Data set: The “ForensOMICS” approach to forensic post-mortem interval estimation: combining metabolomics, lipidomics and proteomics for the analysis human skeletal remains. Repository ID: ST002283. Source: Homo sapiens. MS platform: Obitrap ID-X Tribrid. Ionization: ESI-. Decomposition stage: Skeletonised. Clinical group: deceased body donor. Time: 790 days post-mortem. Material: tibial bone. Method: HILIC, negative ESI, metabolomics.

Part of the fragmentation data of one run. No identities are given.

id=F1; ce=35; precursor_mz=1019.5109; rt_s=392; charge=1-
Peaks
[102.8583,406]
[112.9847,999]
[113.9372,387]
[114.8454,478]
[150.9236,596]
[176.9371,555]
[211.8512,596]
[248.9603,670]
[261.7209,659]
[445.3587,671]
[626.3969,756]
[832.7897,668]

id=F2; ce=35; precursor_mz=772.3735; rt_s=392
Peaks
[93.0748,55]
[100.9330,176]
[109.0771,62]
[115.9200,133]
[154.0953,91]
[158.9745,305]
[183.1050,90]
[256.2975,97]
[462.2841,623]
[489.3220,99]
[538.6917,104]
[553.5280,104]
[594.3811,999]
[726.4786,709]

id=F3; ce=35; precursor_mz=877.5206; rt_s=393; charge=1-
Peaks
[107.1483,184]
[112.1191,185]
[114.1520,210]
[129.1064,285]
[146.9603,246]
[174.9552,999]
[189.8362,292]
[444.4174,295]
[699.5588,646]
[741.6036,639]

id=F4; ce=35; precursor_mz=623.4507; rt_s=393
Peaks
[178.9531,955]
[272.1932,793]
[416.4135,976]
[433.5308,828]
[440.1705,999]
[519.1107,972]

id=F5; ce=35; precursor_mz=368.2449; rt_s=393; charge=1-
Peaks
[61.0065,154]
[86.1088,195]
[86.1117,203]
[199.0444,397]
[224.0760,630]
[253.7441,157]
[258.1736,183]
[296.0968,594]
[324.0917,999]
[340.8431,166]

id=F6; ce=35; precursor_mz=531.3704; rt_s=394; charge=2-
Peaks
[147.2970,369]
[147.3069,403]
[147.3165,599]
[147.3260,381]
[147.3353,208]
[173.4025,999]
[173.4117,458]
[174.9552,249]
[242.6154,194]
[336.4263,215]
[407.2346,214]
[464.9961,208]
[648.2043,205]
[817.6847,238]

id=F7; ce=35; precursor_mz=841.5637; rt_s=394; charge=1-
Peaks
[112.9850,999]
[124.9319,327]
[141.0243,300]
[180.0695,366]
[196.9070,409]
[330.6839,406]
[448.3376,382]
[713.5568,709]
[763.1379,515]
[782.1513,429]
[795.5551,916]

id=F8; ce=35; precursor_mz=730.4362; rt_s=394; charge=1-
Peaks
[137.1584,175]
[142.8596,212]
[315.0549,249]
[346.7818,225]
[433.7328,242]
[462.2844,436]
[463.2855,353]
[464.2850,533]
[480.1770,239]
[553.3359,249]
[567.7286,272]
[574.5415,246]
[596.3812,384]
[686.4321,999]

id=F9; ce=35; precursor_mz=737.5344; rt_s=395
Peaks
[100.9329,625]
[115.9200,398]
[157.0239,135]
[158.9744,999]
[187.8971,166]
[267.9984,170]
[311.1444,155]
[323.0226,163]
[343.8461,153]
[350.7326,175]
[429.2201,192]
[495.8812,189]
[504.8445,167]
[687.5418,739]

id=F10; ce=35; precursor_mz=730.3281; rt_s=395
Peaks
[100.9337,258]
[115.9207,98]
[158.9756,210]
[209.1452,64]
[242.2712,73]
[251.1351,78]
[394.8583,71]
[447.2802,117]
[462.2882,879]
[552.3387,897]
[594.3859,578]
[601.3306,75]
[664.5356,78]
[684.4359,999]

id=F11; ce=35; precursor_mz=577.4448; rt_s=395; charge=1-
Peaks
[86.9198,114]
[102.9563,186]
[112.9126,110]
[112.9849,237]
[137.0968,126]
[181.0861,332]
[182.0896,312]
[206.7799,120]
[273.3221,112]
[409.7146,119]
[452.3805,524]
[453.3838,999]

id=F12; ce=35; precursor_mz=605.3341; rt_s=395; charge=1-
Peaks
[100.9330,902]
[115.9201,545]
[116.1052,100]
[125.0737,108]
[158.9745,999]
[179.9567,102]
[199.0640,112]
[216.7809,116]
[245.9801,124]
[494.1993,120]
[496.3377,116]
[511.5555,112]
[579.2994,115]

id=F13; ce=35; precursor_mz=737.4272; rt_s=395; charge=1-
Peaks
[99.9246,113]
[100.9330,797]
[115.9200,461]
[118.8878,129]
[141.0388,138]
[158.9745,999]
[180.0081,153]
[194.1705,185]
[319.2804,207]
[451.3780,255]
[568.9565,215]
[600.5995,234]
[687.5428,384]

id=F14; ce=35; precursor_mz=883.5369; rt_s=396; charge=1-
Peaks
[100.0268,491]
[112.9849,689]
[115.8635,576]
[139.8651,735]
[152.0622,647]
[241.8095,854]
[243.9759,816]
[248.9577,879]
[412.2170,999]
[445.9504,848]

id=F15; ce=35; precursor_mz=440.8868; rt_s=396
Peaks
[78.8739,154]
[80.9017,151]
[146.9604,426]
[174.9552,999]
[186.2083,155]
[275.0971,178]
[304.9125,740]
[355.1477,148]
[412.8824,216]

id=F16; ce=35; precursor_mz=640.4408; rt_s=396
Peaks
[95.1311,641]
[166.9964,630]
[311.8005,743]
[451.3760,999]
[508.7312,734]
[518.1165,666]
[603.9791,669]

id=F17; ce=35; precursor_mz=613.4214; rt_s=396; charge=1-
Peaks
[79.9141,798]
[113.8610,798]
[116.8473,860]
[129.1622,851]
[303.2026,837]
[342.9378,838]
[408.1083,981]
[427.4738,999]
[452.7877,901]
[501.2183,874]
[519.4362,802]
[592.2314,932]

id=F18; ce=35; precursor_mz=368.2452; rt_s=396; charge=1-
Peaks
[83.0750,209]
[117.9405,207]
[150.1065,199]
[172.8898,210]
[199.0442,332]
[224.0760,580]
[268.0658,331]
[296.0966,816]
[324.0916,999]
[348.3897,196]

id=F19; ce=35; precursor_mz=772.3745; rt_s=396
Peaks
[100.9328,399]
[115.9200,284]
[158.9745,439]
[184.0844,105]
[220.7625,101]
[266.8095,105]
[266.8917,127]
[375.2359,183]
[462.2841,877]
[524.6880,108]
[537.8571,110]
[594.3812,999]
[686.2898,110]
[726.4781,721]

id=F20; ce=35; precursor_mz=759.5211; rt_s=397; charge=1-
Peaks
[89.1158,186]
[150.0637,265]
[211.1047,296]
[262.7878,341]
[268.1254,333]
[326.2247,345]
[428.1292,316]
[507.8033,384]
[678.1504,416]
[714.5504,999]

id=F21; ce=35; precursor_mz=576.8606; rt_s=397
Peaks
[107.9041,128]
[124.8750,206]
[161.8355,153]
[174.9553,869]
[181.0861,246]
[241.7352,134]
[243.0454,151]
[304.9128,999]
[310.3596,124]
[324.0348,123]
[407.4456,129]
[451.3766,150]
[558.4215,186]
[564.9001,130]

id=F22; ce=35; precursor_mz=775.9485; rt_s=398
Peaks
[109.8495,86]
[125.1260,96]
[140.9097,113]
[144.8162,98]
[149.1062,109]
[150.8192,111]
[177.8800,125]
[190.1564,117]
[209.0795,123]
[217.1366,119]
[525.3393,135]
[715.5643,999]
[770.6979,158]
[775.9487,444]

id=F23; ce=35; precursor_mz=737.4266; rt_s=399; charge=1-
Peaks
[95.0866,141]
[100.9328,953]
[115.9202,544]
[125.0408,214]
[158.9745,999]
[182.0558,235]
[261.9244,233]
[266.7123,207]
[448.2278,263]
[448.5444,235]
[469.9311,303]
[729.2863,251]

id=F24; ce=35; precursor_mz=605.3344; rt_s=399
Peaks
[98.9245,92]
[100.9330,999]
[110.8982,94]
[112.9850,206]
[115.9201,354]
[158.9746,709]
[239.2926,87]
[298.2852,86]
[518.5826,107]

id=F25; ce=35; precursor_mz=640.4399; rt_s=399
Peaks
[84.9532,786]
[101.0924,820]
[117.8927,787]
[126.0730,801]
[157.0506,823]
[187.9203,999]
[248.0184,766]
[362.2076,957]
[425.3091,856]

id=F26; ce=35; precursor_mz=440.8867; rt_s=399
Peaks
[81.9580,162]
[83.9585,150]
[85.9515,149]
[120.8828,173]
[146.9604,287]
[174.9551,999]
[212.9479,146]
[304.9123,910]

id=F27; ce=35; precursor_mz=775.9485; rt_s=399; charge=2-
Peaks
[147.2934,157]
[147.3030,185]
[147.3119,427]
[147.3223,142]
[147.3305,169]
[173.4026,512]
[173.4117,222]
[265.9503,116]
[290.0865,272]
[419.4182,119]
[581.1811,214]
[775.9490,999]
[970.7123,123]
[1521.3142,125]

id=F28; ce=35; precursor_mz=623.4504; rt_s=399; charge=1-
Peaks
[100.1200,760]
[164.1615,751]
[200.1773,900]
[228.0131,909]
[251.9545,999]

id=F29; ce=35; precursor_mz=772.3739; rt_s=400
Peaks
[100.9329,421]
[115.9200,156]
[158.9745,608]
[234.8592,100]
[236.1359,100]
[285.0996,110]
[310.7408,100]
[375.2367,130]
[383.0895,133]
[462.2849,774]
[594.3804,999]
[647.1110,120]
[659.1052,106]
[726.4772,725]

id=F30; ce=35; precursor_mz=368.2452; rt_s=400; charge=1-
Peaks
[76.0561,170]
[81.0863,196]
[109.8897,191]
[150.9328,206]
[184.0587,175]
[199.0448,246]
[224.0760,721]
[227.1082,168]
[258.1212,177]
[265.8139,178]
[268.0663,340]
[296.0961,420]
[311.7675,166]
[324.0917,999]

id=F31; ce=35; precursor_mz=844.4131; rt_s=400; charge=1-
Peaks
[100.9328,917]
[103.9229,390]
[115.9200,861]
[135.9474,420]
[158.9745,999]
[168.8928,501]
[183.9988,508]
[189.1954,443]
[219.8410,483]
[322.9439,521]
[365.9482,532]
[581.4350,538]
[656.0967,577]
[729.5561,652]

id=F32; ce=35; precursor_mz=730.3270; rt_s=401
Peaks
[100.9335,217]
[115.9204,160]
[158.9758,207]
[165.9614,75]
[263.8766,79]
[375.2396,127]
[393.3544,79]
[462.2879,999]
[552.3383,756]
[594.3849,684]
[607.5236,79]
[625.1868,84]
[684.4356,614]

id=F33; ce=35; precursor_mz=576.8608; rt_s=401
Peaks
[126.9455,161]
[174.9551,881]
[304.9124,999]
[417.3908,169]
[465.0287,163]
[527.4819,181]
[530.4067,153]

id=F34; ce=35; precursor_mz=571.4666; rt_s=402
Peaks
[107.0593,618]
[145.0752,491]
[146.8798,487]
[190.7792,521]
[295.2230,545]
[298.9636,506]
[349.9492,585]
[393.2315,615]
[409.7246,516]
[525.3258,999]

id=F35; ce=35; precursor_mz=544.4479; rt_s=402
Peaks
[195.7697,92]
[203.2298,76]
[264.9397,76]
[305.3818,86]
[319.8327,73]
[339.8388,87]
[365.8928,81]
[375.2385,123]
[391.2323,122]
[399.0567,91]
[480.2951,787]
[491.7421,98]
[498.3054,999]

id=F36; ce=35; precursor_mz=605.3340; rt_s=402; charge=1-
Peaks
[78.1009,108]
[89.1064,90]
[100.9330,703]
[115.9200,520]
[120.9172,111]
[158.9746,999]
[184.2133,94]
[190.1076,97]

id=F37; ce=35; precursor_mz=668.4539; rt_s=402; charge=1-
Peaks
[100.9330,999]
[115.9200,440]
[121.9260,52]
[158.9747,879]
[299.6782,57]
[313.2838,51]
[345.1636,48]
[392.9705,44]
[497.7527,46]

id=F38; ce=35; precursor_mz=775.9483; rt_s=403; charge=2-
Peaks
[147.2927,292]
[147.3026,224]
[147.3122,654]
[147.3220,379]
[147.3307,256]
[173.4015,755]
[173.4111,622]
[279.7407,234]
[557.1008,229]
[643.2001,213]
[715.5634,910]
[729.4763,356]
[775.9480,999]
[1021.2567,225]

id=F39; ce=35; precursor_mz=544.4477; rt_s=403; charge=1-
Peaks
[75.0212,149]
[107.0859,170]
[113.5636,138]
[158.3060,138]
[173.4006,590]
[173.4100,999]
[312.5818,144]
[500.3060,334]

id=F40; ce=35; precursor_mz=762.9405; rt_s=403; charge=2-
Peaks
[163.5712,99]
[173.4004,526]
[173.4099,999]
[179.3370,94]
[377.0328,142]
[393.5241,141]
[431.7282,111]
[591.2911,124]
[702.5615,209]
[762.9398,731]
[1122.7937,142]
[1195.1356,115]
[1288.0247,124]
[1474.5331,135]

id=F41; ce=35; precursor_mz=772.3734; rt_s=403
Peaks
[100.9329,346]
[115.9200,223]
[158.9745,338]
[194.7949,75]
[250.7542,93]
[270.3383,75]
[282.0256,88]
[375.2374,123]
[462.2841,822]
[566.5486,81]
[594.3809,999]
[594.4367,91]
[617.3115,83]
[726.4777,564]

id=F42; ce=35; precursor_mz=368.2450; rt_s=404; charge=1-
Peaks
[128.9094,227]
[166.1879,236]
[183.0487,285]
[199.0446,291]
[224.0762,570]
[259.8333,241]
[268.0645,397]
[296.0967,674]
[324.0916,999]

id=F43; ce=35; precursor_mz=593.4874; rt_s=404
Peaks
[81.9120,226]
[84.0085,999]
[271.2931,257]
[273.8542,267]
[277.1427,568]
[293.8132,252]
[331.8632,268]
[373.1458,255]
[442.3726,248]
[508.4696,360]
[547.4368,380]

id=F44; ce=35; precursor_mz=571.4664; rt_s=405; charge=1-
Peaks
[89.0859,782]
[164.9268,986]
[186.9044,822]
[255.7309,877]
[334.7714,999]
[363.0233,769]
[396.8813,883]
[423.8552,879]
[429.6508,845]
[569.9424,861]

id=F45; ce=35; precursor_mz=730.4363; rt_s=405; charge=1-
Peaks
[186.1166,120]
[301.2854,146]
[333.8015,155]
[368.7349,124]
[376.2364,135]
[381.7172,155]
[429.3582,139]
[462.2851,282]
[463.2799,140]
[464.2854,468]
[554.3348,437]
[596.3809,309]
[676.4081,148]
[686.4309,999]

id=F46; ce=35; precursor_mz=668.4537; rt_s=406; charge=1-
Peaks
[99.9252,36]
[100.9330,970]
[112.9845,14]
[115.9201,513]
[116.9281,20]
[158.9748,999]
[191.9463,15]
[306.3561,12]
[332.7256,14]
[372.2926,12]
[419.4438,13]
[429.2189,13]

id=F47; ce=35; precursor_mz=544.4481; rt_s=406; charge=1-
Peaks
[75.9386,72]
[83.0209,92]
[144.9055,71]
[166.9812,79]
[193.0912,72]
[375.2386,109]
[449.4331,93]
[480.2951,812]
[498.3059,999]
[498.5579,83]
[508.9775,75]
[544.4470,386]

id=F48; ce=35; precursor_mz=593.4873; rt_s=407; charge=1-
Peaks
[83.8758,306]
[84.0086,999]
[243.7455,286]
[277.1444,309]
[350.9735,320]
[353.7261,379]
[405.9921,310]
[489.7224,337]
[508.4714,515]
[569.8711,344]

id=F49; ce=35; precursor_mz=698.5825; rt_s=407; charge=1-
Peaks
[110.9666,758]
[112.9856,938]
[144.9877,578]
[190.0522,599]
[221.8625,652]
[427.1268,650]
[674.7508,689]
[698.5844,999]

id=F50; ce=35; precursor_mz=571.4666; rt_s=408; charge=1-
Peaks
[238.0007,685]
[255.2722,578]
[297.7270,564]
[393.2342,999]
[525.3295,993]

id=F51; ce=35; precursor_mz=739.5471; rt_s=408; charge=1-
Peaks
[107.9051,64]
[168.0425,215]
[171.8062,81]
[221.1531,115]
[269.1399,101]
[293.1745,171]
[545.9558,92]
[553.5328,91]
[555.5938,97]
[580.4905,100]
[689.5569,999]

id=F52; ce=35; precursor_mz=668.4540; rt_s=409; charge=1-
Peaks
[99.9249,39]
[100.9330,951]
[115.9201,402]
[137.9354,39]
[158.9747,999]
[197.0955,45]
[263.7788,41]
[384.6952,47]
[388.9237,40]
[599.1315,45]

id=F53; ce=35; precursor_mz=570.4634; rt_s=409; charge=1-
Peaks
[125.1211,153]
[202.0582,185]
[391.2333,441]
[392.2348,999]
[524.3307,650]
[570.4606,236]

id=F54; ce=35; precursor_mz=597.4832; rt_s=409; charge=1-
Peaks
[216.2621,859]
[511.3951,879]
[552.4987,931]
[577.1128,999]

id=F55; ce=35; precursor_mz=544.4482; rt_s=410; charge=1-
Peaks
[79.9091,55]
[155.0114,61]
[184.0425,125]
[225.1103,60]
[271.1084,60]
[308.0964,55]
[375.2379,76]
[402.1419,59]
[418.9654,62]
[456.0222,65]
[459.1714,62]
[480.2955,730]
[498.3061,999]
[544.4437,99]

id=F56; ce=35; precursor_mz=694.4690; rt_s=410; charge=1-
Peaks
[99.0467,26]
[100.9329,911]
[115.9200,520]
[116.9277,43]
[158.9745,999]
[237.0448,24]
[241.9815,24]
[648.5314,31]

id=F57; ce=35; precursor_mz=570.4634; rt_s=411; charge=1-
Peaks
[106.0042,419]
[183.0539,395]
[233.1527,418]
[448.2089,431]
[480.2951,871]
[513.2252,463]
[516.6096,449]
[526.3368,999]

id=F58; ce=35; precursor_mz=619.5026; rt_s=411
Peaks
[84.0085,999]
[105.0242,290]
[125.0513,284]
[278.9138,344]
[324.3892,290]
[406.7527,284]
[497.7038,296]
[586.2507,375]

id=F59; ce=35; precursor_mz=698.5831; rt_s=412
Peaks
[209.1586,674]
[236.0419,831]
[287.0916,876]
[301.0164,769]
[607.0822,878]
[698.5797,999]

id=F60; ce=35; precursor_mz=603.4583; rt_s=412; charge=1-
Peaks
[125.0129,136]
[152.8347,181]
[164.0329,151]
[164.9376,155]
[181.0803,150]
[253.2161,539]
[281.2484,326]
[327.0746,162]
[424.2350,184]
[457.4475,178]
[535.4703,235]
[603.4592,999]

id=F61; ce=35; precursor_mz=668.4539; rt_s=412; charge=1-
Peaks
[118.9333,362]
[121.0574,357]
[141.0400,363]
[158.9747,999]
[291.0935,416]
[308.9960,426]
[422.3584,491]
[457.3114,484]
[484.4084,433]
[564.5623,432]
[580.6421,449]

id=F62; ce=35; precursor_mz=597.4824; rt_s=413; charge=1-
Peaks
[124.1365,617]
[184.0365,788]
[336.0211,699]
[547.2880,738]
[552.4969,999]
[558.2990,766]

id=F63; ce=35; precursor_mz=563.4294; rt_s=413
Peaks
[100.9331,177]
[101.0603,129]
[112.9850,149]
[139.0756,562]
[158.9745,156]
[167.0703,280]
[191.0708,115]
[563.4297,999]

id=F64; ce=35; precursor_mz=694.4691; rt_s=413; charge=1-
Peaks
[98.9384,18]
[99.9249,31]
[100.9329,805]
[115.9200,569]
[156.0525,18]
[158.9746,999]
[268.7185,18]
[278.3399,17]

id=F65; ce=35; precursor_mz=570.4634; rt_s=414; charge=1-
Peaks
[163.0568,213]
[276.0387,213]
[296.9318,211]
[299.2044,260]
[317.9895,245]
[391.2310,341]
[392.2348,847]
[392.9294,213]
[453.8471,225]
[479.4686,239]
[524.3296,592]
[546.9373,225]
[570.4639,999]

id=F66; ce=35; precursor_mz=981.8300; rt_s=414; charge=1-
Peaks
[100.8785,167]
[115.0509,176]
[148.9691,177]
[171.8813,197]
[183.1687,233]
[222.0154,215]
[244.0926,254]
[253.2155,788]
[281.2474,278]
[443.0627,271]
[455.3911,238]
[535.4709,999]
[793.6965,281]
[876.7933,263]

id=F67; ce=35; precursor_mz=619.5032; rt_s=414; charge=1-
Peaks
[84.0085,963]
[96.0265,551]
[102.1275,450]
[127.1487,560]
[573.3502,598]
[573.4710,999]

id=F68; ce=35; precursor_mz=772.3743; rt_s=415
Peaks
[100.9328,331]
[104.0339,77]
[107.0644,78]
[114.0642,70]
[115.9201,160]
[120.9993,75]
[158.9745,297]
[186.0011,104]
[370.0147,111]
[375.2368,133]
[377.4153,107]
[462.2840,692]
[594.3810,958]
[726.4783,999]

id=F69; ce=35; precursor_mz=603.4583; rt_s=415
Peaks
[130.8347,310]
[145.1125,322]
[246.8268,325]
[253.2169,508]
[254.7284,354]
[274.0236,386]
[295.2406,342]
[354.2187,334]
[378.4584,321]
[410.3326,395]
[465.7648,346]
[490.0576,334]
[603.4577,999]

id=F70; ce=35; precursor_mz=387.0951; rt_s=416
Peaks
[125.1111,519]
[149.0087,963]
[165.0401,999]
[235.0449,484]
[320.1648,537]
[340.7148,494]

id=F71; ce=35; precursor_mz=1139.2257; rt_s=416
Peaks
[111.9748,162]
[115.9200,871]
[125.0043,210]
[140.1608,203]
[158.9745,999]
[168.1090,239]
[187.0280,238]
[266.0473,244]
[383.9110,258]
[411.3632,240]
[497.0727,248]
[527.9388,304]
[613.7887,302]

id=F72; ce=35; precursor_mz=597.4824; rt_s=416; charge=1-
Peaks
[182.9621,586]
[275.0999,513]
[304.1587,615]
[526.7076,612]
[529.6064,562]
[552.4954,999]

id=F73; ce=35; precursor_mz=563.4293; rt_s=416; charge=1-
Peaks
[82.0677,227]
[100.9332,419]
[104.9359,227]
[115.0281,262]
[139.0759,567]
[158.9751,513]
[167.0707,468]
[222.1400,227]
[253.0556,327]
[272.7484,231]
[507.8740,285]
[536.1515,249]
[563.4291,999]

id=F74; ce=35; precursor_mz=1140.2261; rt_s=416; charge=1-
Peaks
[106.1308,375]
[114.8367,420]
[114.8414,359]
[115.9199,999]
[153.1767,420]
[162.9465,491]
[341.0958,714]
[558.5454,578]
[886.0504,627]
[983.9462,673]

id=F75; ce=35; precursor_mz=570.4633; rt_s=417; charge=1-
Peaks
[147.8505,238]
[180.0848,218]
[327.8505,235]
[336.9481,232]
[391.2327,501]
[392.2349,865]
[524.3314,999]
[570.4600,274]

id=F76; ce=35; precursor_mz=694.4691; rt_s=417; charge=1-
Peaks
[100.9329,797]
[115.9198,549]
[125.1282,99]
[158.9744,999]
[256.2254,98]
[277.6928,88]
[280.8600,104]
[526.3677,113]

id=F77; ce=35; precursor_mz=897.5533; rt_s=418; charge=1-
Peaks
[108.9208,208]
[108.9896,245]
[112.9848,999]
[231.1716,380]
[247.8601,371]
[251.7437,372]
[265.7601,381]
[279.7355,367]
[295.7017,381]
[359.1251,432]
[412.2562,399]
[566.6754,417]
[575.7744,433]
[878.5380,418]

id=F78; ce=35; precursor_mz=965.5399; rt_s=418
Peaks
[112.9850,743]
[126.0220,580]
[140.1739,684]
[167.7998,728]
[173.0325,813]
[200.9622,693]
[205.1012,791]
[414.4448,999]
[714.7867,979]

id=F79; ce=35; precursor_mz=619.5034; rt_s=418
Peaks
[76.0191,64]
[81.0653,63]
[125.1449,67]
[143.0538,78]
[173.9160,68]
[204.8797,78]
[267.7479,100]
[306.0248,64]
[371.9910,70]
[430.3005,79]
[573.4695,999]

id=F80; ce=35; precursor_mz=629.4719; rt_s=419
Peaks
[85.0135,216]
[100.0076,185]
[114.9259,215]
[152.9394,209]
[197.0803,261]
[279.2316,916]
[281.2466,226]
[292.2178,260]
[403.1465,222]
[531.0992,232]
[613.9235,218]
[629.4739,999]

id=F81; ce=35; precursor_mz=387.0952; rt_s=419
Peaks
[109.9913,704]
[133.1372,716]
[165.0395,999]
[173.0146,719]
[201.9800,798]

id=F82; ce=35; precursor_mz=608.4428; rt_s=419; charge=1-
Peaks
[85.9237,52]
[208.0800,48]
[269.9342,50]
[279.2316,487]
[280.2349,466]
[281.2474,106]
[282.2507,90]
[300.2614,97]
[312.0763,59]
[351.4167,62]
[357.0915,49]
[418.0150,51]
[562.4901,999]
[608.4437,297]

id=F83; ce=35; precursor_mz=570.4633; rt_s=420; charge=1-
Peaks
[391.2318,501]
[392.2348,999]
[427.2592,232]
[456.0905,225]
[491.9188,215]
[524.3315,599]
[559.0150,231]

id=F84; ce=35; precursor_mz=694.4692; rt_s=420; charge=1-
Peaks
[90.9877,84]
[100.9328,817]
[115.9198,380]
[143.1377,83]
[158.9743,999]
[464.0334,93]
[489.7920,101]
[553.9191,92]
[630.5184,109]

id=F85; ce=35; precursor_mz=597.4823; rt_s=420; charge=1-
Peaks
[99.8768,130]
[107.2202,163]
[115.6231,129]
[147.2970,139]
[147.3057,390]
[147.3161,569]
[147.3241,155]
[147.3344,206]
[147.4558,136]
[173.4061,999]
[211.3543,132]
[230.5350,130]
[552.4970,237]

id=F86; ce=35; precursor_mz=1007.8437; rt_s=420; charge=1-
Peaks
[107.0595,212]
[170.0138,261]
[218.9603,224]
[279.2314,613]
[317.0923,248]
[324.2412,250]
[442.9272,264]
[561.4857,999]

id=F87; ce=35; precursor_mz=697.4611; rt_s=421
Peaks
[112.9849,534]
[137.8829,238]
[207.0128,341]
[223.1905,222]
[279.2314,739]
[281.2471,268]
[281.9315,233]
[297.2777,262]
[297.3002,227]
[466.0681,290]
[561.4855,277]
[629.4745,999]
[651.5555,245]
[681.6364,311]

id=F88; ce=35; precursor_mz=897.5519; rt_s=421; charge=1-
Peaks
[99.8561,458]
[112.9850,789]
[128.0394,544]
[148.8418,677]
[156.8828,716]
[202.9529,783]
[263.0481,799]
[295.0904,716]
[411.8263,999]
[451.1595,887]
[699.4095,815]
[875.5975,855]

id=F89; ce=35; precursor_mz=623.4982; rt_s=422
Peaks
[85.0633,872]
[125.1374,875]
[147.0083,880]
[285.6880,999]
[291.0695,829]
[309.3077,814]
[388.2342,973]
[406.0487,810]
[429.8336,962]

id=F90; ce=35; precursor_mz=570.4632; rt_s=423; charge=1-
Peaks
[92.8672,205]
[99.9612,227]
[100.9171,197]
[125.1239,203]
[163.0808,190]
[391.2328,569]
[392.2348,999]
[421.0145,215]
[434.8716,212]
[524.3309,518]

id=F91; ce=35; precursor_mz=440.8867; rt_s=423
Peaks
[68.9112,121]
[76.8868,124]
[146.9603,419]
[167.0538,127]
[168.9800,131]
[174.9551,938]
[185.0061,127]
[191.1768,136]
[263.9769,128]
[267.1760,135]
[304.9126,999]
[421.7384,141]
